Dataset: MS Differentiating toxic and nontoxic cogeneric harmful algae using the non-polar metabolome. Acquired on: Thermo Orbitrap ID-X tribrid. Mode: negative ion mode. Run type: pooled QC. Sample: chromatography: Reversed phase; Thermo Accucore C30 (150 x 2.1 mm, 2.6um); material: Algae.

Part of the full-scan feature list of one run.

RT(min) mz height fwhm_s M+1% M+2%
1.94 765.534 2.0e5 3 - -
1.94 1247.366 1.4e5 4 100 -
1.94 515.360 1.3e5 18 - -
1.94 851.447 1.2e5 6 - -
1.95 327.254 5.8e5 10 25 -
1.95 373.111 5.6e5 2 - -
1.95 536.345 4.5e5 6 30 -
1.95 897.372 4.2e5 3 82 -
1.95 823.443 1.8e5 7 - -
1.95 739.394 1.6e5 7 42 -
1.95 402.114 1.5e5 3 - -
1.95 543.391 1.4e5 16 - -
1.96 672.185 4.8e5 6 - -
1.96 716.393 1.9e5 9 72 -
1.96 1299.541 1.9e5 3 107 -
1.96 969.556 1.3e5 2 - -
1.96 877.460 1.2e5 18 - -
1.96 1158.552 4.7e5 3 91 22
1.96 539.321 1.9e5 5 - -
1.96 355.019 1.7e5 8 - -
1.96 231.932 1.3e5 8 - -
1.97 588.375 4.4e5 5 31 -
1.97 828.567 4.0e5 5 46 -
1.97 559.327 2.0e5 15 - -
1.97 639.411 1.6e5 13 - -
1.98 451.343 7.5e5 10 35 -
1.98 417.211 1.9e5 9 - -
1.99 412.315 2.9e5 20 - -
1.99 585.400 1.6e5 14 - -
1.99 1310.804 1.2e5 3 - -
1.99 544.290 1.2e5 4 - -
2.00 822.440 7.1e5 7 - -
2.00 476.303 3.8e5 4 27 -
2.00 699.381 2.6e5 5 36 -
2.00 1091.720 2.1e5 4 55 -
2.00 315.218 1.6e5 4 - -
2.00 580.430 1.2e5 6 - -
2.01 602.352 7.0e5 7 35 -
2.01 271.228 5.3e5 9 - -
2.01 369.243 4.6e5 3 29 -
2.01 1513.099 4.6e5 3 93 38
2.01 429.286 3.0e5 6 - -
2.01 1654.089 2.1e5 3 114 63
2.01 1265.983 1.7e5 26 - -
2.01 614.435 1.5e5 7 - -
2.01 619.389 1.2e5 5 - -
2.02 507.370 2.6e5 17 - -
2.02 771.397 1.6e5 4 - -
2.02 1236.219 1.3e5 2 - -
2.02 255.233 1.2e5 4 - -
2.02 863.483 1.2e5 8 - -
2.02 648.344 1.2e5 5 - -
2.03 381.231 6.4e5 4 - -
2.03 333.220 4.3e5 4 - -
2.03 720.400 3.9e5 4 34 -
2.03 555.390 3.9e5 27 - -
2.03 629.348 3.3e5 6 37 -
2.03 735.502 1.9e5 2 - -
2.03 554.377 1.4e5 29 - -
2.03 528.400 1.4e5 13 - -
2.03 459.289 1.4e5 7 - -
2.03 1083.753 1.3e5 3 - -
2.03 654.467 1.3e5 4 - -
2.04 1007.522 2.6e5 10 - -
2.04 285.244 2.1e5 4 - -
2.04 468.342 2.0e5 11 - -
2.04 1305.710 1.7e5 5 127 -
2.04 450.359 1.5e5 4 - -
2.04 669.422 1.5e5 34 - -
2.04 455.014 1.2e5 7 - -
2.05 425.252 1.7e5 3 - -
2.05 491.269 1.4e5 4 - -
2.05 335.217 1.2e5 3 - -
2.05 626.435 1.2e5 5 - -
2.05 759.396 1.2e5 3 - -
2.06 481.354 6.9e5 22 - -
2.06 499.365 4.6e5 15 29 -
2.06 618.386 2.7e5 11 - -
2.06 689.247 1.5e5 4 - -
2.06 387.026 1.4e5 7 - -
2.07 425.258 4.8e5 4 - -
2.07 734.186 3.0e5 4 58 -
2.07 173.435 2.1e5 12 - -
2.07 773.413 2.1e5 7 - -
2.07 557.405 1.9e5 16 - -
2.07 579.390 1.8e5 25 - -
2.07 646.417 1.6e5 5 - -
2.07 666.328 1.4e5 4 - -
2.08 407.317 4.7e5 7 34 -
2.08 789.332 3.6e5 4 43 -
2.08 562.359 2.0e5 4 - -
2.08 538.316 4.6e5 4 - -
2.08 383.328 4.6e5 4 36 -
2.08 375.127 4.5e5 3 - -
2.08 756.490 2.6e5 3 - -
2.08 275.202 2.4e5 4 - -
2.08 493.354 2.4e5 6 - -
2.08 482.358 2.1e5 20 - -
2.08 401.254 1.9e5 4 - -
2.08 963.496 1.9e5 3 - -
